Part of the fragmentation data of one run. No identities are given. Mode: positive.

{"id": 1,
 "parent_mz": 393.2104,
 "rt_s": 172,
 "peak_list": [[136.061,16],[178.071,4],[197.056,3],[304.902,4],[329.174,3],[393.210,100]]}

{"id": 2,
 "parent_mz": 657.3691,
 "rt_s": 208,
 "peak_list": [[161.098,3],[448.899,3],[622.039,4],[657.367,100]]}

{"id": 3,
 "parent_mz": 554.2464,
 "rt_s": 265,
 "peak_list": [[148.002,3],[374.800,3],[502.263,5],[518.229,6],[536.239,12],[537.243,5],[554.246,100]]}

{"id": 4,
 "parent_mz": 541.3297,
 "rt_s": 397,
 "peak_list": [[86.097,5],[104.107,32],[105.111,1],[146.981,19],[184.072,3],[339.289,17],[340.293,3],[361.272,1],[397.292,1],[441.238,2],[475.207,2],[485.264,100],[486.267,16],[487.271,1],[504.346,3],[505.352,1]]}

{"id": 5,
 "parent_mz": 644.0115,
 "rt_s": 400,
 "peak_list": [[95.087,2],[97.100,1],[109.101,1],[152.071,2],[184.072,4],[188.092,7],[206.105,2],[220.037,11],[267.267,2],[268.060,3],[285.282,1],[286.069,4],[286.985,1],[304.083,3],[341.306,100],[342.310,20],[343.311,2],[560.333,2]]}

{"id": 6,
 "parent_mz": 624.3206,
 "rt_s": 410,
 "peak_list": [[176.992,11],[203.052,13],[265.009,30],[283.019,65],[341.306,57],[342.309,15],[357.056,7],[381.298,5],[443.253,50],[444.258,12],[461.265,21],[462.269,4],[477.990,4],[540.006,13],[558.014,5],[605.306,5],[622.029,100],[624.320,32]]}

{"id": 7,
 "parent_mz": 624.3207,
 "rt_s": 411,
 "peak_list": [[176.993,6],[184.074,3],[195.004,3],[203.053,5],[265.008,16],[283.019,37],[341.306,36],[342.309,8],[357.057,4],[381.298,3],[443.253,26],[444.257,6],[461.264,10],[477.989,4],[540.007,11],[558.015,4],[622.029,100],[624.319,16]]}

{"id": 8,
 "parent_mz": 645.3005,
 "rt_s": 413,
 "peak_list": [[140.073,4],[146.983,4],[184.072,6],[214.993,3],[216.983,5],[220.030,3],[286.991,58],[305.003,4],[318.105,3],[341.307,15],[342.308,8],[465.237,100],[466.241,27],[467.247,4],[526.285,5],[542.312,3],[560.333,5],[645.297,35]]}

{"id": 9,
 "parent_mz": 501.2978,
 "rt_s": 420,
 "peak_list": [[120.966,7],[145.999,2],[176.992,3],[195.002,12],[290.935,2],[308.945,2],[341.306,42],[342.310,8],[363.285,2],[364.970,2],[381.299,6],[443.252,14],[444.257,4],[459.219,1],[461.264,100],[462.267,13],[477.230,5],[495.240,2]]}

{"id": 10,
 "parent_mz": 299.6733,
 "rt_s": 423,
 "peak_list": [[86.095,7],[104.108,46],[112.991,47],[125.001,18],[131.002,18],[136.929,21],[149.012,11],[154.942,14],[162.947,19],[180.959,21],[183.137,8],[184.074,100],[192.958,22],[198.965,7],[210.966,10],[216.978,17],[228.979,11],[255.996,7]]}

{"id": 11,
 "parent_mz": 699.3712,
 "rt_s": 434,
 "peak_list": [[99.045,10],[173.082,6],[184.074,41],[186.076,3],[195.102,3],[226.952,8],[288.923,4],[341.306,9],[395.318,7],[439.342,100],[440.344,31],[441.352,6]]}

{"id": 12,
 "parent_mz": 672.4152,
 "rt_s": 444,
 "peak_list": [[146.983,5],[184.074,100],[186.079,3],[200.948,4],[262.920,6],[307.125,4],[369.340,11],[489.355,14],[490.362,6],[613.348,7],[672.419,16]]}

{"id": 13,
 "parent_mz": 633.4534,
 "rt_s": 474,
 "peak_list": [[123.043,8],[184.075,6],[211.094,7],[237.105,5],[373.213,32],[374.219,10],[633.453,100]]}

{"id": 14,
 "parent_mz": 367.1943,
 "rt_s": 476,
 "peak_list": [[105.000,6],[119.015,5],[137.061,7],[197.044,5],[201.044,5],[209.048,7],[209.077,8],[231.068,5],[237.106,6],[267.091,6],[367.194,100]]}

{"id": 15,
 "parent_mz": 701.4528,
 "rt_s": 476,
 "peak_list": [[125.000,3],[181.078,2],[184.072,100],[185.079,10],[226.957,4],[285.128,3],[367.200,5],[368.201,4],[373.211,53],[374.215,16],[375.225,3]]}

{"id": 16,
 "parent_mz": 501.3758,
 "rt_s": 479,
 "peak_list": [[137.058,6],[181.079,5],[209.079,7],[293.136,5],[349.204,6],[351.177,5],[501.375,100]]}

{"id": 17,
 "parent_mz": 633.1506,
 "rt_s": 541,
 "peak_list": [[122.035,1],[158.964,2],[184.073,3],[200.952,1],[224.072,1],[225.053,1],[226.954,4],[227.953,1],[237.114,1],[281.050,1],[294.866,2],[301.054,1],[355.064,1],[357.067,2],[631.493,1],[633.150,100]]}

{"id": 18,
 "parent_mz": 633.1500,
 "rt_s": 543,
 "peak_list": [[123.044,4],[137.058,5],[158.965,12],[184.072,13],[195.098,8],[197.080,8],[221.117,9],[226.952,14],[295.150,5],[361.035,4],[449.301,4],[630.320,5],[631.479,8],[633.149,100]]}

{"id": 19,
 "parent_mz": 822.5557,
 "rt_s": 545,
 "peak_list": [[124.999,2],[146.981,9],[184.073,100],[185.077,14],[226.950,3],[478.330,2],[623.502,3],[637.479,2],[639.487,3],[645.485,17],[761.468,2],[763.470,2],[769.477,10],[804.558,4],[805.553,2],[806.552,2],[820.548,8],[822.567,3]]}

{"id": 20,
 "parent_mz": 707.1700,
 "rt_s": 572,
 "peak_list": [[90.978,5],[123.041,5],[137.059,3],[159.970,4],[184.074,38],[185.079,3],[200.953,16],[216.921,4],[226.951,14],[237.111,3],[310.926,6],[336.926,3],[378.821,3],[571.488,4],[705.468,5],[707.169,100]]}

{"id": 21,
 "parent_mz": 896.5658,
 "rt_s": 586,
 "peak_list": [[146.983,3],[158.081,4],[176.092,5],[220.036,9],[226.953,4],[239.238,3],[313.274,5],[599.505,8],[623.503,100],[624.508,49],[625.509,14],[643.473,3],[647.495,3],[826.538,4],[828.560,4],[830.567,7],[842.536,7],[843.535,4]]}

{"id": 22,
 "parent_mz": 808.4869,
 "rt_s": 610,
 "peak_list": [[146.981,4],[167.980,7],[184.073,55],[185.077,5],[185.990,4],[226.951,2],[301.213,3],[373.212,6],[415.224,2],[480.245,3],[487.223,6],[552.247,7],[553.251,2],[622.495,3],[749.505,2],[805.557,4],[806.564,3],[808.486,100]]}

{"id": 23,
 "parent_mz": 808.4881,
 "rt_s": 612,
 "peak_list": [[146.982,6],[167.980,7],[184.074,53],[185.077,4],[185.992,2],[226.951,3],[301.214,2],[373.212,5],[415.224,2],[437.204,2],[480.246,3],[487.223,7],[552.248,9],[553.248,2],[765.444,2],[805.553,4],[806.564,3],[808.487,100]]}

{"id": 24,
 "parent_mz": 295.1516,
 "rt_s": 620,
 "peak_list": [[90.976,100],[123.042,7],[158.962,32],[179.069,24],[181.081,4],[195.098,7],[207.099,7],[221.112,4],[226.955,11],[235.095,10],[235.130,7],[237.110,19],[238.112,3],[293.138,5],[295.153,7]]}

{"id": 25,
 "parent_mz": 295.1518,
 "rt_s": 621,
 "peak_list": [[90.977,100],[123.041,8],[137.058,5],[158.964,30],[163.075,4],[179.070,19],[184.892,3],[221.115,4],[226.950,10],[235.095,13],[235.130,7],[237.110,19],[257.946,6],[293.133,5],[295.149,10]]}

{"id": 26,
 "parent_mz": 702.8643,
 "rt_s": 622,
 "peak_list": [[90.977,7],[123.041,2],[158.964,19],[200.953,9],[216.923,4],[226.951,100],[227.956,3],[243.942,2],[255.120,3],[294.937,5],[362.927,11],[430.912,4],[437.183,2],[635.460,6],[636.465,2],[641.567,2],[699.498,3],[700.409,3]]}

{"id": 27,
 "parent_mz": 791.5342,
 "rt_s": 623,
 "peak_list": [[131.086,4],[164.008,6],[184.073,11],[200.952,5],[216.922,5],[226.952,13],[265.252,7],[339.292,6],[354.277,6],[615.496,35],[616.500,12],[646.484,5],[647.488,8],[649.519,100],[650.521,49],[651.527,14],[788.513,8],[791.528,21]]}

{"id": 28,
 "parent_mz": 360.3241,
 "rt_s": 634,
 "peak_list": [[90.977,100],[158.964,64],[226.952,18]]}

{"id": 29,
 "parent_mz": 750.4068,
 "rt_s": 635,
 "peak_list": [[158.963,2],[184.073,1],[200.953,1],[216.922,4],[226.952,7],[611.465,1],[693.355,2],[695.348,1],[709.381,100],[710.383,46],[711.381,55],[712.382,19],[713.385,3]]}

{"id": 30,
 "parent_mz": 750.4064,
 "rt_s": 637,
 "peak_list": [[158.964,1],[200.953,2],[216.923,3],[226.952,6],[611.464,2],[693.350,3],[695.356,1],[709.380,100],[710.383,45],[711.379,55],[712.384,18],[713.381,3]]}

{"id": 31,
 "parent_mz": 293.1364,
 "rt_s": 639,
 "peak_list": [[90.977,100],[158.963,26],[179.070,11],[195.100,5],[226.952,18],[235.092,7],[235.131,6],[237.112,16],[291.130,5],[293.137,14]]}

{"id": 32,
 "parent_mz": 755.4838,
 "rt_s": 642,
 "peak_list": [[90.976,6],[123.042,5],[158.963,15],[184.073,100],[200.950,8],[216.922,12],[218.919,10],[226.951,40],[237.111,5],[294.940,4],[351.232,6],[362.929,5],[687.497,68],[688.499,36],[689.500,12],[711.382,58],[712.384,25],[713.387,7]]}

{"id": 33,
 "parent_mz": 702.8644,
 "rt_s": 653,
 "peak_list": [[90.977,6],[158.965,26],[160.969,1],[161.019,1],[163.000,2],[200.951,4],[216.922,2],[226.952,100],[227.955,4],[228.956,1],[237.106,1],[267.119,1],[294.940,5],[362.927,13],[430.914,6],[498.902,1],[699.511,1],[699.622,1]]}

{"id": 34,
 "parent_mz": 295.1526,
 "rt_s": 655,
 "peak_list": [[90.976,100],[123.041,6],[123.079,3],[138.092,3],[158.964,40],[163.072,3],[179.069,9],[181.086,4],[195.101,4],[226.952,13],[235.092,6],[235.130,8],[237.110,12],[238.113,6],[293.175,4],[295.153,7]]}

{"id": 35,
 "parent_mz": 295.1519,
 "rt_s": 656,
 "peak_list": [[90.977,100],[91.980,2],[137.086,2],[158.964,22],[179.068,8],[195.099,7],[223.094,3],[226.951,9],[235.092,5],[237.109,11],[238.108,2],[238.144,2],[293.169,2],[295.150,4]]}

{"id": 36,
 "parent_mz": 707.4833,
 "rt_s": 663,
 "peak_list": [[90.977,2],[123.042,1],[158.963,2],[200.951,2],[216.923,2],[226.951,7],[227.957,1],[303.229,1],[336.927,1],[337.277,3],[359.257,3],[639.494,100],[640.499,44],[641.502,11],[642.511,2]]}

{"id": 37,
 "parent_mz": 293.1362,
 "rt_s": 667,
 "peak_list": [[90.977,100],[123.041,4],[158.964,25],[179.069,12],[195.101,4],[226.950,8],[233.123,3],[235.097,9],[236.096,3],[237.110,17],[291.160,9],[293.137,5]]}

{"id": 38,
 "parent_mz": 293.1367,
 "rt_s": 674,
 "peak_list": [[90.977,100],[158.963,26],[179.067,14],[226.952,5],[235.092,6],[236.099,4],[237.110,18],[293.135,4]]}

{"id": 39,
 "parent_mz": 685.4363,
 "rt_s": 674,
 "peak_list": [[685.436,100]]}

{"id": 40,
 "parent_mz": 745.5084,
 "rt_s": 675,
 "peak_list": [[83.061,100],[84.064,6],[158.965,4],[175.036,1],[179.068,1],[200.953,33],[216.922,4],[226.951,19],[336.927,16],[341.019,1],[362.925,2],[404.916,5],[472.901,5],[685.435,22],[686.437,9],[687.460,2],[709.383,5],[743.633,1]]}

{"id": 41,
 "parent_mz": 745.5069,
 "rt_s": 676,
 "peak_list": [[83.061,100],[84.064,5],[90.977,6],[123.042,4],[158.963,9],[200.952,81],[216.922,3],[226.953,32],[269.140,3],[270.974,3],[295.151,4],[336.926,39],[341.019,4],[362.924,8],[404.912,9],[685.438,17],[686.438,11],[709.391,7]]}

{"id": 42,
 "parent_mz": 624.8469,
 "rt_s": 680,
 "peak_list": [[90.976,7],[123.041,3],[147.003,3],[158.964,27],[197.081,2],[200.953,12],[216.922,25],[218.919,7],[226.951,42],[227.951,2],[255.118,2],[352.897,5],[475.994,2],[540.008,7],[541.012,2],[558.016,3],[622.029,100],[623.034,11]]}

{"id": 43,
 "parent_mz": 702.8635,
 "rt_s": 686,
 "peak_list": [[90.977,5],[158.964,19],[162.997,1],[226.952,100],[227.956,3],[230.985,1],[294.938,5],[362.926,14],[430.913,4],[498.902,1]]}

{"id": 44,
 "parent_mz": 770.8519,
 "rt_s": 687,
 "peak_list": [[90.976,7],[123.041,2],[137.059,2],[158.965,17],[181.083,2],[184.074,1],[200.954,3],[226.952,100],[227.957,3],[228.956,3],[294.941,7],[362.926,23],[363.931,2],[430.913,16],[498.902,3],[566.887,2],[641.510,3],[642.526,2]]}

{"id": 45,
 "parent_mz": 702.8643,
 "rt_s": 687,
 "peak_list": [[90.976,5],[123.040,1],[137.057,2],[158.965,25],[163.002,1],[200.952,2],[226.952,100],[227.956,2],[228.953,1],[294.938,5],[362.926,15],[430.917,6]]}

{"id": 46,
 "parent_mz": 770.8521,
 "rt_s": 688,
 "peak_list": [[90.976,5],[158.963,21],[195.099,1],[197.082,2],[200.953,2],[216.925,2],[226.952,100],[227.951,2],[253.141,1],[294.941,6],[298.977,1],[362.927,26],[363.931,2],[430.914,16],[431.921,1],[498.896,2],[641.520,1],[767.655,2]]}

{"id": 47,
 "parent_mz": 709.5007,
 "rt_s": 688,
 "peak_list": [[90.975,12],[158.964,12],[162.997,7],[195.098,4],[200.953,18],[216.925,8],[223.093,4],[226.952,38],[230.983,7],[253.105,5],[294.940,5],[295.147,5],[298.973,8],[437.193,10],[641.513,100],[642.516,50],[643.523,12],[707.165,5]]}

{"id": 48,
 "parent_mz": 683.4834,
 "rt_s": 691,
 "peak_list": [[90.976,3],[181.083,1],[209.079,1],[226.954,3],[237.114,1],[303.231,1],[313.272,1],[337.273,1],[359.254,1],[615.496,100],[616.500,42],[617.501,9]]}

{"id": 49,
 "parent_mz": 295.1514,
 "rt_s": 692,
 "peak_list": [[90.977,100],[91.981,3],[123.043,11],[158.963,34],[159.970,3],[178.097,3],[179.067,18],[179.108,3],[221.113,3],[226.952,4],[235.097,12],[237.111,29],[238.111,3],[295.150,6]]}

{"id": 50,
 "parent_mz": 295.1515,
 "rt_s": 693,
 "peak_list": [[90.977,100],[123.040,7],[158.964,40],[179.067,15],[195.097,7],[226.951,4],[235.095,7],[237.107,23],[295.151,11]]}

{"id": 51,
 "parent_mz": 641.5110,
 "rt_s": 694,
 "peak_list": [[90.976,3],[123.041,6],[158.963,11],[159.040,6],[163.001,4],[195.098,3],[200.951,10],[209.076,3],[216.922,9],[226.950,18],[230.982,3],[237.111,9],[283.263,3],[298.975,4],[638.559,4],[639.312,3],[639.374,6],[641.512,100]]}

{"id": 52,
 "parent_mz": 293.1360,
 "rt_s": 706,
 "peak_list": [[90.977,100],[123.041,7],[158.964,34],[163.071,3],[179.068,10],[179.105,2],[195.097,3],[205.082,2],[221.112,3],[226.951,4],[235.095,5],[237.108,6],[291.159,4],[293.139,5]]}

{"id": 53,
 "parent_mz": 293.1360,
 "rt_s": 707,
 "peak_list": [[90.977,100],[158.963,22],[179.067,11],[221.118,3],[226.954,9],[235.093,6],[235.127,4],[237.110,9],[291.126,3],[291.158,2],[293.135,3]]}

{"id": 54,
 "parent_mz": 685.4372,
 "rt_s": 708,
 "peak_list": [[90.976,6],[123.042,3],[158.963,8],[179.068,4],[197.077,6],[209.079,4],[216.922,5],[218.922,3],[223.095,3],[226.952,20],[231.061,4],[237.110,8],[295.154,3],[311.147,4],[362.933,4],[437.197,6],[683.630,8],[685.435,100]]}

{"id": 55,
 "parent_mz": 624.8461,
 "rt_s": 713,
 "peak_list": [[90.978,6],[123.040,5],[158.964,15],[200.952,10],[216.924,14],[218.921,7],[226.952,38],[237.113,3],[247.054,2],[336.925,2],[352.903,2],[393.968,3],[477.988,5],[540.005,7],[621.948,2],[622.026,100],[622.419,2],[623.036,12]]}

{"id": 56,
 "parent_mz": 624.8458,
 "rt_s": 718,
 "peak_list": [[90.977,6],[123.041,5],[147.003,3],[158.964,23],[200.953,15],[216.923,35],[218.920,10],[226.951,53],[284.910,3],[336.923,5],[352.898,7],[420.888,3],[477.991,3],[540.004,14],[558.023,4],[622.030,100],[622.421,3],[623.030,20]]}

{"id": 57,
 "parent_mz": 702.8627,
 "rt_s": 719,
 "peak_list": [[90.977,9],[123.040,1],[158.964,24],[181.080,1],[200.953,3],[216.923,1],[226.952,100],[227.953,2],[228.955,2],[294.939,5],[362.925,13],[363.931,1],[430.917,6],[700.625,1]]}

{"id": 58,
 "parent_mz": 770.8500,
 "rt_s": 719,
 "peak_list": [[90.978,4],[123.042,2],[158.964,18],[200.951,4],[216.925,3],[226.951,100],[227.956,4],[228.956,1],[237.112,1],[294.940,7],[336.932,1],[362.927,21],[363.929,2],[430.912,14],[431.921,1],[437.198,1],[498.902,2]]}

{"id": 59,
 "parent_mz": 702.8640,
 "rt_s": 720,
 "peak_list": [[90.977,8],[132.988,2],[158.964,24],[200.954,2],[226.952,100],[227.954,2],[294.938,4],[298.973,1],[362.926,14],[430.914,7]]}

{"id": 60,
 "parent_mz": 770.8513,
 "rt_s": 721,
 "peak_list": [[90.977,5],[158.964,19],[184.073,3],[200.952,5],[216.925,2],[226.952,100],[227.956,3],[237.110,2],[251.125,2],[294.938,6],[298.969,1],[352.899,2],[362.928,28],[363.933,2],[430.915,12],[431.918,2],[498.901,3],[626.521,2]]}

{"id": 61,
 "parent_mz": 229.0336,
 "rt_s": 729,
 "peak_list": [[90.976,5],[121.968,1],[123.964,1],[135.983,1],[144.982,6],[146.980,5],[162.993,100],[163.996,5],[164.991,66],[165.994,1],[172.988,45],[173.991,2],[174.986,30],[175.990,1],[227.036,3],[229.034,2]]}

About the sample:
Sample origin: Mus musculus
Acquired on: maXis
Preparation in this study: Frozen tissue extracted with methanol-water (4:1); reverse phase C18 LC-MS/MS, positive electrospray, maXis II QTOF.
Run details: treatment: gavage of labeled Leu-CA; latitude and longitude as deposited: 32.88 N, 117.23 W; sex: male; medium: protein restricted; extract: methanol-water (4:1); method: C18 reverse phase, ESI positive, maXis II; material: liver
Dataset: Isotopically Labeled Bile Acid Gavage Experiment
